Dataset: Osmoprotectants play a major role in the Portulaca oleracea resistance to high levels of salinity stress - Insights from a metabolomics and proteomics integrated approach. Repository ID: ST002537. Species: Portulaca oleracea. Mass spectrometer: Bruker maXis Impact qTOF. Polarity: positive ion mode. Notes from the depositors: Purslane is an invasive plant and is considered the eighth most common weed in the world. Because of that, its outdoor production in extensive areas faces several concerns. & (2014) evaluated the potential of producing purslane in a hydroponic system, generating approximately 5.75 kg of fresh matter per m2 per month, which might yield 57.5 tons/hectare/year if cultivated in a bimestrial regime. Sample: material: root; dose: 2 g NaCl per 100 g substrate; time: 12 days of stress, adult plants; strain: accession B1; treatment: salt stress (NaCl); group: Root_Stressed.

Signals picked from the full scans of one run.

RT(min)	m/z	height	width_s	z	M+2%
11.77	692.634	9.1e2	7	-	-
11.77	526.430	7.8e2	4	-	-
11.77	431.241	7.5e2	7	-	-
11.78	430.912	1.3e3	11	-	-
11.78	360.323	8.2e2	10	-	-
11.79	300.930	8.8e2	12	-	-
11.80	923.010	1.1e3	122	-	-
11.80	344.227	1.1e3	47	-	-
11.80	658.613	8.9e2	9	-	-
11.80	817.262	8.8e2	6	-	-
11.80	959.962	7.9e2	6	-	-
11.80	453.467	1.3e3	16	-	-
11.81	751.535	8.6e2	22	-	-
11.82	393.445	1.2e3	18	-	-
11.82	476.451	8.8e2	7	-	-
11.82	925.660	8.8e2	19	-	-
11.82	315.156	8.4e2	3	-	-
11.83	371.227	7.3e2	6	-	-
11.84	777.896	7.8e2	2	-	-
11.84	316.870	7.7e2	6	-	-
11.84	839.100	7.1e2	6	-	-
11.85	461.362	1.1e3	26	-	-
11.85	780.556	1.0e3	24	-	-
11.85	326.886	7.5e2	5	-	-
11.86	955.183	1.0e3	2	-	-
11.86	867.623	9.0e2	12	-	-
11.87	739.872	8.6e2	10	-	-
11.87	836.272	7.4e2	13	-	-
11.88	722.515	1.3e3	6	-	-
11.88	471.495	1.2e3	8	-	-
11.88	797.578	1.1e3	42	-	-
11.88	438.378	1.1e3	8	-	-
11.88	368.427	8.3e2	5	-	-
11.88	378.899	8.2e2	9	-	-
11.89	300.895	1.2e3	34	-	-
11.89	758.220	1.0e3	12	3	-
11.89	324.152	9.4e2	6	-	-
11.89	778.565	7.9e2	8	-	-
11.90	306.892	1.1e3	3	-	-
11.90	526.427	7.5e2	3	-	-
11.90	984.203	7.5e2	12	-	-
11.91	661.812	7.4e2	8	-	-
11.91	495.831	7.1e2	7	-	-
11.92	1013.225	9.9e2	17	-	-
11.92	369.350	8.6e2	8	-	-
11.92	777.898	8.5e2	4	-	-
11.92	926.160	8.4e2	13	-	-
11.93	468.388	8.6e2	10	-	-
11.94	453.784	1.2e3	3	-	-
11.94	489.805	1.1e3	4	-	-
11.94	531.851	1.1e3	3	-	-
11.95	297.877	1.1e3	28	-	-
11.95	336.966	1.0e3	3	-	-
11.95	983.702	8.5e2	13	-	-
11.95	512.413	7.1e2	3	-	-
11.95	896.640	9.3e2	8	-	-
11.97	720.189	8.9e2	11	-	-
11.97	1521.973	8.1e2	6	-	-
11.97	839.101	8.0e2	5	-	-
11.98	681.493	1.4e3	28	-	-
11.98	913.663	8.0e2	9	-	-
11.98	649.519	7.6e2	4	-	-
11.98	836.272	7.4e2	13	-	-
12.00	838.598	9.0e2	38	-	-
12.00	452.394	8.6e2	4	-	-
12.00	397.271	8.2e2	5	-	-
12.00	1012.721	7.3e2	4	-	-
12.01	781.057	7.7e2	5	-	-
12.02	926.161	8.4e2	2	-	-
12.02	623.031	7.2e2	8	-	-
12.03	897.141	8.7e2	32	-	-
12.03	523.864	8.6e2	4	-	-
12.03	549.405	8.5e2	12	-	-
12.04	637.514	7.4e2	4	-	-
12.05	489.807	8.2e2	4	-	-
12.05	816.927	1.0e3	3	-	-
12.07	1012.724	9.7e2	6	-	-
12.07	855.621	9.6e2	5	-	-
12.07	984.205	8.5e2	9	-	-
12.08	324.153	9.8e2	11	-	-
12.09	955.182	1.1e3	6	-	-
12.10	700.840	1.0e3	11	-	-
12.10	632.544	9.3e2	16	-	-
12.10	367.113	8.3e2	24	-	-
12.10	867.626	7.1e2	3	-	-
12.10	751.534	8.6e2	13	-	-
12.10	810.078	7.4e2	16	-	-
12.12	864.707	8.9e2	8	-	-
12.13	458.262	8.7e2	3	-	-
12.13	739.871	8.0e2	10	-	-
12.13	468.385	7.7e2	5	-	-
12.14	627.589	1.2e3	8	-	-
12.14	664.467	7.1e2	5	-	-
12.15	453.783	7.0e2	5	-	-
12.15	354.284	9.6e2	11	-	-
12.15	722.515	9.4e2	33	-	-
12.15	438.379	9.3e2	15	-	-
12.15	379.013	8.8e2	4	-	-
12.15	489.807	8.0e2	9	-	-
12.16	780.555	9.7e2	17	-	-
